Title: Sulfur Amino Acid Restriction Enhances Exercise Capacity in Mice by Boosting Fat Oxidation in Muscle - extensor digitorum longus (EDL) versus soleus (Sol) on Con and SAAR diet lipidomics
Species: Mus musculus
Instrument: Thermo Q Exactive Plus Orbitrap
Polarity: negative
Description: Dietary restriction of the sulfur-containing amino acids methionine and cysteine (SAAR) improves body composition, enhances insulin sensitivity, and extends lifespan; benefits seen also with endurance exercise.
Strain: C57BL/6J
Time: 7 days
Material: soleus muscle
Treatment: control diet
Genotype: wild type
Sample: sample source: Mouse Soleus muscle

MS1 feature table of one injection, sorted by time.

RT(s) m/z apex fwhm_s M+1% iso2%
1006 935.719 3.7e5 22 65 -
1006 735.697 2.7e5 11 54 -
1006 695.595 2.2e5 14 36 -
1006 829.696 1.4e5 8 - -
1007 668.578 1.7e5 14 - -
1007 632.599 1.3e5 13 - -
1008 887.724 8.4e5 13 - -
1008 687.190 2.2e5 11 - -
1008 738.663 1.6e5 11 - -
1008 760.291 1.3e5 20 - -
1008 751.610 1.0e5 8 - -
1010 800.618 4.4e5 11 50 -
1010 900.715 4.1e5 10 57 -
1010 595.578 3.9e5 8 43 -
1010 221.843 2.9e5 43 - -
1010 863.680 1.5e5 11 - -
1010 731.729 1.4e5 11 - -
1010 668.622 1.3e5 8 - -
1010 840.691 1.2e5 7 - -
1011 257.819 8.6e5 43 - -
1011 255.822 8.4e5 43 - -
1011 259.816 3.2e5 42 - -
1011 712.647 3.1e5 11 32 -
1011 915.694 2.0e5 20 - -
1011 742.663 1.2e5 27 - -
1011 765.197 1.0e5 8 - -
1011 847.813 1.0e5 41 80 -
1013 219.845 4.5e5 43 - -
1013 638.610 3.0e5 10 - -
1013 537.489 2.7e5 10 35 -
1013 826.634 2.5e5 17 64 -
1013 693.568 1.4e5 11 - -
1013 263.852 1.1e5 52 - -
1014 201.802 5.3e5 67 - -
1014 848.677 2.8e5 7 60 -
1014 758.647 1.3e5 15 - -
1014 703.592 1.2e5 41 - -
1014 965.709 1.1e5 36 59 -
1014 939.693 1.0e5 27 - -
1015 961.736 6.5e5 22 60 -
1015 780.581 4.4e5 8 64 18
1015 928.701 3.5e5 22 52 -
1015 666.605 2.7e5 8 54 -
1015 680.057 1.3e5 7 - -
1015 551.505 1.3e5 31 - -
1015 734.595 1.1e5 7 - -
1015 579.536 1.0e5 24 - -
1017 521.530 4.0e5 46 - -
1017 765.625 3.6e5 7 48 -
1017 771.981 1.2e5 21 - -
1017 758.970 1.2e5 20 47 -
1017 876.844 1.1e5 11 - -
1018 891.693 7.4e5 15 52 -
1018 631.508 1.7e5 11 40 -
1018 509.494 1.1e5 11 - -
1020 806.598 8.0e5 10 58 20
1020 902.855 2.7e5 8 56 -
1020 449.436 2.5e5 13 - -
1020 930.888 1.9e5 8 57 -
1020 749.589 1.8e5 8 71 -
1020 874.633 1.5e5 10 55 -
1020 981.766 1.4e5 39 67 -
1020 786.630 1.4e5 11 - -
1020 732.635 1.1e5 7 - -
1020 867.649 1.0e5 11 60 -
1020 699.560 1.0e5 7 - -
1021 549.562 7.7e5 21 42 -
1021 529.462 6.9e5 10 37 -
1021 884.720 2.2e5 10 - -
1021 771.479 1.3e5 21 - -
1021 958.792 1.1e5 7 - -
1021 577.557 1.1e5 34 - -
1021 860.674 1.1e5 8 - -
1021 996.790 1.0e5 38 - -
1022 941.710 4.0e5 15 52 -
1022 789.770 3.1e5 11 62 -
1022 664.625 2.6e5 10 38 -
1022 916.699 2.1e5 21 - -
1022 639.631 2.1e5 42 - -
1022 850.633 1.8e5 10 49 -
1024 987.750 3.9e5 22 78 -
1024 522.534 1.6e5 49 - -
1024 760.301 1.2e5 15 50 -
1024 735.397 1.1e5 7 - -
1025 829.801 2.1e5 11 70 -
1025 657.524 1.5e5 10 54 -
1027 690.643 3.1e5 10 36 -
1027 914.730 2.6e5 10 62 -
1027 747.479 2.0e5 17 102 -
1027 559.453 2.0e5 17 46 -
1027 752.677 2.0e5 8 41 -
1028 726.664 5.2e5 11 45 -
1028 731.584 3.3e5 8 60 -
1028 683.640 2.7e5 8 - -
1028 893.664 2.4e5 17 78 57
1028 901.741 1.8e5 10 54 -
1028 814.634 1.4e5 7 - -
1028 890.684 1.4e5 10 - -
1028 723.480 1.3e5 17 112 -
1028 702.619 1.3e5 20 - -
1029 573.468 4.2e5 34 46 -
1029 711.559 2.3e5 8 43 -
1029 784.625 1.4e5 8 - -
1029 729.712 1.4e5 11 - -
1031 707.585 6.9e5 11 51 -
1031 967.724 5.2e5 13 59 -
1031 575.578 2.1e5 13 36 -
1031 867.691 1.2e5 28 56 -
1031 593.552 1.1e5 29 - -
1032 937.735 2.6e5 14 62 23
1032 995.788 1.5e5 43 - -
1032 904.699 1.5e5 14 - -
1032 653.470 1.4e5 10 - -
1034 770.364 8.4e5 8 42 39
1034 738.663 1.8e5 8 - -
1034 905.707 1.6e5 10 51 -
1035 679.637 3.3e5 22 - -
1035 795.594 2.4e5 25 48 -
1035 894.370 1.5e5 10 59 -
1035 990.628 1.5e5 11 45 -
1035 890.858 1.1e5 13 - -
1036 721.651 2.8e5 17 28 -
1036 597.583 1.4e5 24 - -
1038 718.315 4.3e5 7 - -
1038 710.315 2.3e5 8 - -
1038 797.412 1.9e5 13 - -
1041 963.751 6.5e5 22 61 65
1041 720.652 5.6e5 11 - -
1041 919.680 4.4e5 15 67 -
1041 906.672 2.2e5 8 66 43
1041 678.642 1.6e5 15 - -
1041 869.665 1.5e5 11 62 -
1041 731.729 1.3e5 21 58 -
1041 901.711 1.2e5 22 58 -
1041 933.689 1.2e5 8 - -
1041 733.600 1.1e5 24 - -
1041 745.744 1.1e5 28 - -
1041 463.452 9.9e4 10 - -
1042 989.767 5.4e5 21 63 -
1042 827.621 3.4e5 13 - -
1042 863.596 1.3e5 8 - -
1042 979.742 1.2e5 11 - -
1042 993.790 1.0e5 92 - -
1043 809.610 5.2e5 18 63 -
1043 887.642 3.0e5 10 59 -
1043 697.565 1.3e5 7 - -
1043 928.734 1.1e5 20 - -
1045 828.651 8.5e5 10 62 17
1045 748.486 1.9e5 41 - -
1045 615.550 1.2e5 41 - -
1046 946.699 4.7e5 15 - -
1046 696.654 4.4e5 6 49 -
1046 972.710 2.3e5 14 92 -
1046 724.487 2.2e5 38 94 -
1046 770.690 1.9e5 11 - -
1048 945.695 4.7e5 13 - -
1048 927.730 1.9e5 18 - -
1048 758.971 1.9e5 14 - -
1048 773.671 1.4e5 64 - -
1048 747.479 1.3e5 33 - -
1048 911.819 1.2e5 17 - -
1049 666.641 6.2e5 10 39 -
1049 565.521 2.0e5 10 42 -
1049 877.714 1.5e5 25 66 -
1049 783.699 1.4e5 13 - -
1050 577.593 7.6e5 38 45 11
1050 895.680 6.4e5 14 71 49
1050 748.989 1.8e5 41 - -
1050 752.678 1.1e5 8 - -
1050 744.283 1.0e5 14 - -
1052 746.641 5.0e5 105 - -
1052 808.612 4.2e5 10 - -
1052 957.737 1.4e5 28 - -
1052 811.620 1.3e5 21 - -
1052 904.873 1.3e5 7 75 -
1053 692.657 6.6e5 11 45 -
1053 831.816 2.7e5 13 57 -
1053 735.398 1.4e5 6 57 -
1053 932.903 1.0e5 7 - -
1053 808.424 9.8e4 6 - -
1055 725.996 1.4e5 24 - -
1055 749.493 1.2e5 31 - -
1055 879.685 1.2e5 24 54 -
1055 742.983 1.2e5 6 - -
1055 250.145 9.9e4 49 - -
1056 563.577 2.8e5 42 - -
1056 734.670 2.4e5 11 - -
1056 953.745 2.2e5 15 52 -
1056 758.957 2.2e5 6 51 -
1056 659.539 1.6e5 7 - -
1056 871.848 1.3e5 14 66 -
1057 822.641 3.4e5 13 47 -
1059 477.468 4.3e5 13 37 -
1059 903.729 2.8e5 24 69 -
1059 780.709 1.8e5 13 - -
1060 459.327 4.5e5 109 - -
1060 700.607 4.2e5 78 - -
1060 709.600 2.1e5 7 - -
1062 832.480 7.8e5 11 41 -
1062 787.657 5.0e5 78 58 -
